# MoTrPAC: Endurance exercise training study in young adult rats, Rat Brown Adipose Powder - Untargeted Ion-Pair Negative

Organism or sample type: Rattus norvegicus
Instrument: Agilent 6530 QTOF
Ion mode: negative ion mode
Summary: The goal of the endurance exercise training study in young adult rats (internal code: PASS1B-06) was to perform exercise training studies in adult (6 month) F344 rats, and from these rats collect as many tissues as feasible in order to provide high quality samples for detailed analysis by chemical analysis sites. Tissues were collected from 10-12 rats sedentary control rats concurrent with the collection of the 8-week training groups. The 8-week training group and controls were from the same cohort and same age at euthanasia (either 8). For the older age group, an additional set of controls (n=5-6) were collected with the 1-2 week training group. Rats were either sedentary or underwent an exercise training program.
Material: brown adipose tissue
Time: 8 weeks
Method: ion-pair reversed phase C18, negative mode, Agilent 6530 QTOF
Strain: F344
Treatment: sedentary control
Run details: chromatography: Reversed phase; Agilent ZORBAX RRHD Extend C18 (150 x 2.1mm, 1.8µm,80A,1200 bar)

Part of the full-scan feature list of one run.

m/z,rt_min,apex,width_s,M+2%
362.292,0.23,2.4e3,10,-
119.036,0.33,3.5e3,7,-
370.919,0.36,2.6e3,13,-
545.004,0.39,2.1e3,13,-
428.932,0.48,2.4e3,6,-
562.977,0.49,2.3e3,11,-
638.971,0.58,2.4e3,30,-
634.913,0.61,2.1e3,16,-
318.976,0.63,3.2e3,33,-
512.932,0.64,2.5e3,49,-
618.920,0.66,2.5e3,47,-
640.949,0.66,2.4e3,19,-
616.927,0.68,3.9e3,23,-
354.944,0.68,2.1e3,31,-
622.966,0.69,2.8e3,8,-
610.905,0.69,2.5e3,46,-
428.935,0.69,2.2e3,28,-
347.012,0.73,2.6e3,32,-
446.909,0.73,2.3e3,4,-
402.970,0.73,2.2e3,30,-
656.946,0.74,2.1e3,16,-
492.950,0.81,3.4e3,28,-
370.914,0.81,2.2e3,32,-
536.915,0.83,2.6e3,15,-
456.929,0.83,2.1e3,26,-
616.922,0.84,3.0e3,9,-
416.936,0.89,2.2e3,33,-
658.938,0.93,2.1e3,7,-
116.929,0.98,1.1e4,19,-
824.989,1.03,1.0e4,8,-
727.007,1.03,8.0e3,10,-
1107.977,1.04,1.0e4,7,-
1018.951,1.04,8.7e3,7,-
660.981,1.04,7.9e3,7,-
674.957,1.04,7.6e3,6,-
758.961,1.04,6.9e3,8,-
1073.966,1.04,5.4e3,6,-
602.982,1.04,5.0e3,6,-
772.936,1.04,4.7e3,7,-
1115.963,1.04,4.5e3,7,-
952.927,1.04,4.3e3,6,-
1179.947,1.06,3.9e3,7,-
1065.972,1.06,3.7e3,7,-
820.956,1.06,3.7e3,9,-
1099.944,1.08,4.1e3,6,-
798.937,1.09,9.1e3,8,-
1089.940,1.09,7.5e3,8,-
1171.936,1.09,7.2e3,7,-
1032.963,1.09,4.8e3,8,-
1172.447,1.09,3.3e3,6,-
1082.453,1.09,3.3e3,6,-
1165.450,1.09,2.7e3,6,-
548.915,1.11,1.0e4,7,-
646.896,1.11,9.6e3,6,-
880.936,1.11,9.4e3,8,-
254.975,1.11,7.6e3,6,-
1180.933,1.11,7.3e3,8,-
1098.924,1.11,6.8e3,6,-
1104.855,1.11,6.6e3,4,-
1048.938,1.11,6.5e3,7,-
1105.917,1.11,6.5e3,6,-
814.908,1.11,6.4e3,6,-
1130.944,1.11,6.3e3,6,-
602.972,1.11,6.2e3,6,-
452.934,1.11,6.1e3,6,-
1081.957,1.11,5.9e3,7,-
994.895,1.11,5.8e3,6,-
991.951,1.11,5.4e3,6,-
1016.911,1.11,5.2e3,7,-
143.026,1.11,4.8e3,6,-
241.001,1.11,4.8e3,7,-
354.957,1.11,4.7e3,4,-
227.109,1.11,4.2e3,6,-
1197.920,1.11,3.7e3,7,-
934.915,1.11,3.6e3,4,-
1041.458,1.11,3.5e3,4,-
967.939,1.11,3.4e3,4,-
950.959,1.11,2.7e3,5,-
767.062,1.13,3.4e3,6,-
1001.955,1.13,2.7e3,5,-
154.062,1.18,8.6e3,3,-
234.976,1.19,9.0e3,4,-
1107.645,1.21,4.1e3,4,-
331.128,1.23,9.3e3,3,-
74.025,1.23,3.6e3,3,-
161.046,1.23,3.0e3,6,-
924.333,1.24,9.7e3,3,-
361.138,1.24,7.4e3,4,-
573.224,1.24,7.0e3,3,-
471.152,1.24,6.8e3,3,-
345.144,1.24,6.3e3,4,-
375.154,1.24,5.3e3,4,-
268.104,1.24,5.2e3,5,-
150.079,1.24,4.2e3,4,-
286.979,1.24,2.2e3,8,-
501.169,1.24,2.2e3,4,-
971.209,1.26,9.1e3,4,-
721.180,1.26,8.7e3,3,-
662.156,1.26,8.7e3,3,-
846.193,1.26,6.7e3,4,-
339.064,1.26,5.6e3,7,-
1000.230,1.26,5.1e3,4,-
591.091,1.26,3.4e3,4,-
459.141,1.26,2.6e3,4,-
653.121,1.26,2.5e3,4,-
1096.224,1.28,7.2e3,4,-
753.077,1.28,5.4e3,4,-
1125.246,1.28,5.2e3,4,-
521.034,1.28,4.5e3,5,-
1140.265,1.28,3.9e3,4,-
503.047,1.28,3.4e3,4,-
868.161,1.28,3.3e3,4,-
111.948,1.28,3.1e3,6,-
394.106,1.28,2.3e3,6,-
304.072,1.29,4.7e3,7,-
376.035,1.29,3.2e3,5,-
491.116,1.29,2.8e3,4,-
742.147,1.29,2.2e3,4,-
666.212,1.29,2.2e3,5,-
768.262,1.31,8.6e3,3,-
1143.302,1.31,7.9e3,4,-
466.124,1.31,7.9e3,6,-
720.162,1.31,6.3e3,4,-
595.147,1.31,4.9e3,4,-
89.025,1.31,4.5e3,8,-
622.185,1.31,4.4e3,4,-
605.198,1.31,2.1e3,6,-
643.250,1.33,1.0e4,4,-
118.052,1.33,9.2e3,9,-
271.005,1.33,7.3e3,8,-
386.147,1.33,5.3e3,3,-
773.300,1.33,4.9e3,3,-
577.155,1.33,4.1e3,3,-
174.090,1.33,3.5e3,6,-
964.307,1.33,3.5e3,3,-
131.083,1.33,3.1e3,8,-
527.089,1.33,3.0e3,4,-
833.241,1.33,2.6e3,5,-
286.062,1.33,2.5e3,6,-
708.224,1.34,7.8e3,4,-
396.120,1.34,7.1e3,5,-
426.132,1.34,6.7e3,4,-
454.136,1.34,5.4e3,3,-
291.045,1.34,4.2e3,4,-
1045.009,1.34,4.2e3,5,-
277.059,1.34,4.0e3,5,-
166.030,1.34,3.8e3,4,-
298.115,1.34,3.1e3,7,-
370.148,1.34,2.9e3,4,-
334.082,1.34,2.4e3,4,-
472.179,1.34,2.1e3,5,-
283.114,1.36,5.9e3,4,-
408.133,1.36,2.9e3,5,-
189.089,1.36,2.6e3,5,-
114.056,1.38,5.8e3,5,-
431.197,1.38,4.8e3,4,-
341.110,1.38,3.4e3,5,-
169.008,1.38,3.2e3,4,-
119.036,1.38,2.5e3,8,-
212.066,1.38,2.4e3,4,-
288.052,1.38,2.2e3,5,-
665.218,1.38,2.1e3,5,-
173.094,1.39,1.0e4,5,-
59.015,1.39,8.9e3,10,-
98.007,1.39,6.7e3,4,-
139.985,1.39,2.9e3,5,-
552.168,1.41,7.4e3,3,-
168.044,1.41,7.0e3,14,-
255.110,1.41,5.4e3,5,-
103.041,1.41,3.9e3,6,-
693.184,1.41,3.9e3,4,-
735.232,1.41,2.4e3,4,-
307.076,1.41,2.3e3,7,-
506.145,1.41,2.2e3,7,-
299.138,1.43,1.0e4,5,-
121.089,1.43,8.6e3,6,-
281.031,1.43,7.5e3,5,-
464.098,1.43,6.9e3,5,-
314.028,1.43,6.9e3,14,-
383.098,1.43,4.7e3,6,-
214.181,1.43,4.1e3,9,-
211.002,1.43,3.8e3,5,-
605.115,1.43,3.6e3,5,-
320.075,1.43,2.7e3,18,-
313.011,1.43,2.7e3,11,-
647.163,1.43,2.5e3,5,-
406.150,1.43,2.4e3,7,-
333.121,1.43,2.3e3,6,-
354.108,1.43,2.3e3,6,-
304.156,1.43,2.1e3,6,-
279.074,1.44,9.6e3,9,-
173.010,1.44,8.0e3,10,-
198.075,1.44,6.8e3,11,-
255.132,1.44,6.1e3,9,-
292.033,1.44,4.7e3,10,-
112.988,1.44,4.5e3,7,-
346.057,1.44,4.2e3,9,-
349.092,1.44,4.2e3,6,-
331.119,1.44,3.9e3,9,-
611.145,1.44,3.9e3,9,-
